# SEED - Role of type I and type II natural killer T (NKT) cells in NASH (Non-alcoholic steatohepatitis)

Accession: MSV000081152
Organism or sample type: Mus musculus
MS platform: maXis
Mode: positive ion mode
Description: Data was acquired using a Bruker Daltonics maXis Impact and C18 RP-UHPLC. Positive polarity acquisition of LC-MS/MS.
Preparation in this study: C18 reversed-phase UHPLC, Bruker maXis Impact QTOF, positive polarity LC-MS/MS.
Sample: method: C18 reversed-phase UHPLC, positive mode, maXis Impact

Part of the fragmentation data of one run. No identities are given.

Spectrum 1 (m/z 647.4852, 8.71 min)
333.2422; 16
334.2410; 7
337.2346; 100
338.2351; 21
645.4606; 4
647.4869; 40

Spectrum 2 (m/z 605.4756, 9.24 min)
307.2252; 19
308.2240; 3
321.2404; 13
322.2477; 2
547.2786; 1
603.4041; 3
605.4761; 100

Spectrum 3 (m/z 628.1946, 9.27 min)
167.0535; 10
223.0626; 63
224.0637; 14
225.0421; 31
266.9964; 11
281.0490; 13
285.0094; 53
286.0110; 12
297.0828; 9
299.0606; 56
300.0611; 15
301.0610; 9
355.0689; 100
356.0707; 44
357.0689; 20
359.0281; 29
360.0277; 9
371.1006; 21

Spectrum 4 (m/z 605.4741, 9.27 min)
307.2230; 14
308.2289; 3
321.2406; 9
603.4064; 4
605.4751; 100

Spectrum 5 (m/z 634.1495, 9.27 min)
223.0607; 8
224.0657; 10
225.0437; 12
226.9488; 8
285.0107; 7
286.0110; 7
287.0085; 13
300.0642; 11
301.0586; 21
302.0630; 7
355.0716; 11
356.0704; 13
357.0693; 24
358.0659; 20
359.0664; 10
362.0302; 9
373.0975; 7
634.1516; 100

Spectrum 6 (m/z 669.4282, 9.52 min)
87.0450; 18
341.1916; 4
646.4363; 4
646.9280; 7
669.4332; 100

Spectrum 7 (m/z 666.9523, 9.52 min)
87.0443; 100
646.9346; 23
663.4652; 19

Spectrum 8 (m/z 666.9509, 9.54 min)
87.0465; 100
646.4330; 45
646.9172; 45

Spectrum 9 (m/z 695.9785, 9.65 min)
87.0456; 100
203.1269; 41
204.1361; 26
675.9495; 29

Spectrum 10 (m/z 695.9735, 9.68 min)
87.0445; 100
117.0901; 25
203.1317; 27

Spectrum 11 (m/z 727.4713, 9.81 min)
87.0452; 24
117.0925; 4
203.1283; 6
704.4692; 5
724.8107; 5
725.1447; 7
725.4861; 11
725.8318; 10
727.4745; 100

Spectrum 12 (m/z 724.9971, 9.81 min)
87.0453; 100
117.0889; 18
145.0876; 18
261.1703; 32

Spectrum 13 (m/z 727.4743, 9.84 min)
87.0457; 19
99.0827; 2
145.0836; 4
704.4692; 3
704.9745; 3
724.8149; 7
725.1363; 5
725.4881; 7
725.8254; 3
727.4736; 100

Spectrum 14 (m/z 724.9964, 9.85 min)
87.0455; 100
117.0914; 20
175.1330; 17
203.1293; 25
204.1256; 19
258.1605; 15
704.4711; 28

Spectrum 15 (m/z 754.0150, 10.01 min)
87.0446; 100
203.1290; 47
261.1668; 23
417.2444; 20
733.4958; 21
733.9899; 20

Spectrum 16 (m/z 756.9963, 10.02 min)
87.0442; 15
200.1211; 5
203.1234; 3
261.1676; 3
417.2474; 3
733.4914; 6
756.9943; 100

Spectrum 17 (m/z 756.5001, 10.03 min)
81.0333; 4
87.0452; 13
88.0462; 3
200.1204; 3
203.1255; 4
341.1981; 3
417.2376; 3
475.2994; 3
733.4963; 3
734.0154; 3
756.4937; 100

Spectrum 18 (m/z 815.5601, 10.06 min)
99.0833; 3
115.0765; 3
117.0915; 3
157.1072; 2
157.1222; 5
175.1321; 5
186.1264; 3
233.1731; 3
244.1647; 3
389.2493; 8
447.2942; 5
505.3400; 8
506.3424; 3
563.3763; 7
621.4174; 5
679.4529; 3
680.4611; 3
815.5632; 100

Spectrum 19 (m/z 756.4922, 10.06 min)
87.0459; 9
203.1289; 6
756.4987; 100

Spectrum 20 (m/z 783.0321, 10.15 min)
81.0332; 13
87.0446; 100
117.0900; 30
203.1272; 38
496.3318; 13

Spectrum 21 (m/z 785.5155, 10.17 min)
87.0445; 17
145.0852; 3
175.1387; 3
200.1242; 5
203.1273; 7
229.1451; 5
233.1733; 3
261.1635; 4
762.5199; 3
763.0039; 3
765.4999; 3
783.5471; 11
783.8780; 13
785.5140; 100

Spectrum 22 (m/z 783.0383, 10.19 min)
81.0351; 15
87.0449; 100
117.0902; 35
145.0873; 16
200.1205; 23
203.1206; 18
229.1439; 15
233.1763; 22
261.1717; 20
319.2070; 15
779.5356; 17
781.1868; 18
783.0350; 15

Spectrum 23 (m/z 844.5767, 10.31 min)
117.0909; 6
157.1245; 4
175.1326; 10
186.1256; 9
233.1721; 3
389.2513; 4
447.2916; 6
505.3360; 6
506.3450; 3
563.3806; 7
621.4123; 5
622.4193; 3
679.4619; 7
735.4903; 3
737.5077; 4
815.0352; 3
841.9239; 3
844.5812; 100

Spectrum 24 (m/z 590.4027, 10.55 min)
80.9504; 3
117.0912; 3
158.9647; 5
218.9198; 3
252.8753; 3
313.1953; 4
389.2557; 4
409.7704; 3
447.2929; 5
563.3683; 3
587.5497; 100
588.3897; 4
588.5520; 58
588.8870; 3
590.4021; 52

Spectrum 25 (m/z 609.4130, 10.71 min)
87.0446; 4
117.0919; 5
158.9661; 3
313.1994; 3
371.2354; 3
380.2474; 5
380.7510; 3
389.2462; 5
400.2613; 3
438.2842; 3
447.2927; 10
496.3296; 3
505.3263; 3
506.3385; 3
563.3701; 5
609.4139; 100

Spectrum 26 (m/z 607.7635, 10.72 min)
80.9491; 30
117.0897; 32
158.9642; 79
162.9983; 27
175.0345; 45
351.2248; 49
371.2357; 56
389.2488; 29
438.2866; 32
447.2885; 100
448.2921; 29
496.3330; 33
563.3767; 44
604.4082; 51
605.4108; 34

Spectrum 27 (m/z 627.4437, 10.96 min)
90.9777; 33
157.1203; 36
158.9617; 81
175.1314; 51
216.9192; 63
226.9485; 66
331.2063; 45
380.2451; 43
389.2483; 74
409.2705; 67
438.2922; 58
447.2929; 100
467.3112; 64
505.3390; 62
545.3676; 33
563.3706; 46
621.4156; 86
622.4211; 59

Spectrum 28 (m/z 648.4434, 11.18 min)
117.0912; 4
175.1335; 5
226.9518; 5
233.1754; 4
331.2138; 4
371.2390; 4
380.2446; 4
409.2690; 5
438.2808; 6
447.2937; 8
467.3102; 5
496.3336; 6
505.3405; 6
563.3789; 4
621.4150; 4
646.4373; 5
646.9242; 4
648.4427; 100

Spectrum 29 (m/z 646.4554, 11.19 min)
117.0913; 70
157.1180; 30
175.1310; 29
226.9504; 49
233.1747; 41
380.2461; 26
389.2532; 55
409.2674; 63
438.2890; 70
438.7964; 34
447.2910; 90
467.3105; 29
503.3191; 29
505.3370; 100
525.3473; 33
563.3769; 39
564.3776; 27
621.4257; 48

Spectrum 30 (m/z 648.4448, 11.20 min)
117.0923; 3
158.9627; 3
175.1321; 4
226.9514; 6
389.2506; 7
409.2665; 4
409.7666; 3
438.2887; 6
447.2908; 6
467.3107; 6
496.3309; 3
496.8356; 3
505.3361; 6
563.3754; 5
621.4171; 3
628.7598; 3
646.4296; 3
648.4436; 100

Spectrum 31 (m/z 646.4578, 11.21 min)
117.0904; 37
157.1244; 30
175.1317; 36
186.1250; 39
351.2286; 46
380.2437; 51
389.2507; 62
409.2656; 38
409.7681; 37
438.2873; 73
447.2943; 100
448.2959; 31
467.3121; 39
505.3337; 37
525.3491; 42
563.3768; 57
621.4229; 36
622.4200; 31

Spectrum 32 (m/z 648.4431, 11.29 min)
117.0905; 4
186.1246; 2
313.2006; 2
380.2453; 3
380.7464; 2
389.2501; 5
409.2663; 7
438.2896; 5
438.7878; 3
447.2906; 7
448.2963; 2
467.3117; 3
496.3261; 5
496.8359; 2
505.3357; 4
563.3737; 4
621.4159; 4
648.4429; 100

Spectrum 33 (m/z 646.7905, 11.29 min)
117.0909; 56
175.1306; 39
186.1237; 27
233.1747; 27
331.2077; 36
371.2403; 29
380.2498; 48
389.2469; 69
409.2684; 52
409.7735; 30
438.2875; 56
447.2918; 100
467.3074; 73
505.3316; 88
563.3766; 59
583.3873; 42
621.4152; 96
622.4211; 36

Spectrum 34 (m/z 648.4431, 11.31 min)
117.0911; 4
175.1322; 2
226.9507; 2
313.1982; 3
331.2074; 2
351.2273; 3
371.2416; 3
380.2462; 4
389.2504; 6
409.2705; 5
438.2885; 4
447.2900; 7
467.3085; 4
496.3295; 2
505.3338; 4
563.3754; 6
621.4185; 5
648.4443; 100

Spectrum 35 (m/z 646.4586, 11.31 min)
117.0909; 84
175.1336; 49
186.1237; 38
226.9515; 36
313.1983; 62
380.2481; 46
389.2490; 77
409.2664; 75
438.2847; 71
438.7844; 41
447.2934; 100
467.3093; 46
467.8106; 43
496.3294; 42
505.3331; 81
563.3777; 68
621.4188; 94
622.4211; 37

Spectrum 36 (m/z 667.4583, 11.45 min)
90.9788; 11
158.9640; 15
226.9511; 31
294.9401; 4
313.2029; 6
389.2502; 6
409.2673; 6
438.2813; 5
447.2965; 8
448.3035; 4
467.3092; 6
496.3283; 6
525.3470; 5
563.3790; 5
621.4176; 12
648.1111; 7
648.4435; 9
667.4564; 100

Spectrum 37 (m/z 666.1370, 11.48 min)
117.0894; 18
158.9638; 49
226.9501; 100
233.1728; 19
380.2495; 24
389.2498; 32
409.2664; 20
409.7668; 16
429.2732; 16
438.2845; 23
447.2892; 36
448.3001; 17
467.3110; 21
496.3313; 18
505.3406; 26
525.8506; 16
563.3775; 27
621.4186; 16

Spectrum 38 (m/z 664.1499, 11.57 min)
87.0451; 47
117.0924; 46
158.9648; 59
226.9511; 100
331.2092; 41
351.2267; 44
380.2477; 55
389.2506; 70
409.2635; 50
409.7685; 44
438.2887; 89
447.2923; 74
467.3117; 63
496.3351; 46
496.8291; 39
505.3337; 72
563.3735; 49
621.4197; 92

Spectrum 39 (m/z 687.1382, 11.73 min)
90.9777; 4
157.1021; 5
158.9648; 5
186.1230; 7
226.9487; 17
389.2504; 6
438.2877; 5
438.7886; 5
447.2888; 6
505.3329; 9
621.4198; 7
667.4503; 38
667.7895; 35
668.1177; 15
668.4536; 12
679.4636; 10
685.4285; 21
687.1358; 100

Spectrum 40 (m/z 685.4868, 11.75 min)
87.0437; 47
158.9635; 74
186.1247; 42
203.1313; 31
226.9521; 92
380.2456; 38
389.2454; 37
409.2639; 29
437.2794; 26
438.7869; 29
447.2888; 33
467.3083; 32
505.3362; 61
563.3869; 31
583.3960; 30
667.4515; 91
667.7831; 100
679.4627; 63

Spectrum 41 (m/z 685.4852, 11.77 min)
87.0460; 76
157.1037; 50
158.9646; 100
175.1344; 49
226.9542; 46
371.2405; 41
389.2562; 48
409.2651; 60
438.2874; 97
447.2963; 71
496.3315; 55
505.3297; 83
525.3551; 41
563.3757; 56
621.4180; 44
667.4584; 86
679.4523; 56
683.4697; 45

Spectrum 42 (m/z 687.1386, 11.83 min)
117.0895; 3
226.9506; 3
380.2439; 4
389.2517; 4
409.2675; 6
409.7695; 3
438.2871; 4
447.2932; 6
467.3104; 5
496.3280; 3
505.3345; 4
525.3531; 3
563.3717; 5
621.4257; 4
667.4591; 3
667.7876; 3
679.4547; 4
687.1368; 100

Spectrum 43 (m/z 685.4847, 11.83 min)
117.0913; 57
175.1322; 68
226.9503; 37
331.2095; 35
380.2430; 58
389.2495; 73
409.2695; 40
438.2876; 93
438.7943; 59
447.2895; 100
467.3117; 55
467.8109; 57
496.3309; 34
496.8380; 40
505.3357; 80
563.3767; 51
621.4161; 98
679.4581; 72

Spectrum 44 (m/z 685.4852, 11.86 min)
117.0924; 73
175.1324; 45
313.1985; 45
371.2386; 38
389.2505; 89
409.2682; 100
438.2925; 88
438.7916; 57
447.2966; 85
467.3080; 47
467.8102; 68
496.3321; 79
505.3365; 86
525.3481; 69
554.3743; 38
563.3776; 52
621.4138; 95
679.4595; 84

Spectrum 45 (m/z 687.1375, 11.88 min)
117.0912; 4
186.1239; 3
380.2441; 5
389.2500; 5
409.2668; 8
409.7667; 2
429.2807; 2
438.2880; 5
438.7911; 3
447.2916; 6
467.3106; 4
496.3322; 6
505.3329; 4
525.3521; 4
563.3757; 3
621.4140; 3
679.4627; 4
687.1370; 100

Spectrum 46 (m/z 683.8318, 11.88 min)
117.0916; 59
157.1035; 47
186.1231; 42
380.2431; 36
389.2498; 56
409.2696; 59
438.2884; 65
447.2932; 95
467.3082; 100
468.3136; 40
496.3310; 36
496.8339; 46
505.3307; 71
525.3493; 48
525.8537; 36
563.3838; 64
621.4177; 59
679.4576; 67

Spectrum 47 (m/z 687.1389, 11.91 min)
117.0913; 3
313.1981; 2
380.2425; 4
389.2513; 4
409.2671; 4
409.7712; 2
438.2884; 6
438.7899; 3
447.2927; 5
467.3090; 5
496.3292; 4
505.3311; 4
525.3496; 4
554.3749; 2
563.3748; 4
621.4161; 3
679.4605; 5
687.1375; 100

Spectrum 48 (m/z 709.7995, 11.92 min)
90.9770; 5
158.9627; 11
162.9990; 5
226.9516; 14
230.9846; 6
298.9751; 10
686.4562; 6
686.8033; 64
687.1378; 100
687.4726; 60
687.8076; 39
688.1346; 7
695.4749; 5
706.1423; 20
706.4720; 19
707.4459; 9

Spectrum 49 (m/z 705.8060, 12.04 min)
87.0453; 13
90.9779; 10
158.9637; 20
175.1317; 8
200.9515; 6
226.9505; 100
294.9305; 6
298.9700; 8
351.2303; 5
362.9261; 9
686.8030; 41
687.1407; 40
687.4758; 30
687.7964; 9
705.8027; 68

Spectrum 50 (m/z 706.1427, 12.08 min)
87.0451; 14
90.9770; 15
158.9633; 24
175.1327; 6
200.1209; 8
216.9225; 5
226.9496; 69
380.2513; 10
409.2698; 9
438.2922; 8
447.2993; 5
496.3308; 7
679.4471; 6
686.7987; 32
687.1368; 52
687.4753; 16
687.8234; 5
706.1461; 100

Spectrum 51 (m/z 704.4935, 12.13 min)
87.0437; 8
158.9649; 33
215.1474; 9
216.9278; 9
226.9509; 100
294.9373; 7
313.1979; 8
362.9252; 13
380.2420; 7
389.2496; 11
409.2649; 8
447.2929; 12
496.3315; 10
525.8589; 9
680.4589; 7
686.8062; 11
687.1310; 9
701.4034; 7

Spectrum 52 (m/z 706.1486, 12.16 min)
87.0444; 6
99.0786; 5
117.0905; 6
157.1020; 6
158.9618; 15
226.9512; 45
294.9377; 6
362.9237; 5
409.2713; 6
467.3078; 7
505.3423; 7
679.4572; 6
686.8080; 6
687.1355; 9
687.4627; 9
687.7974; 5
690.1398; 5
706.1487; 100
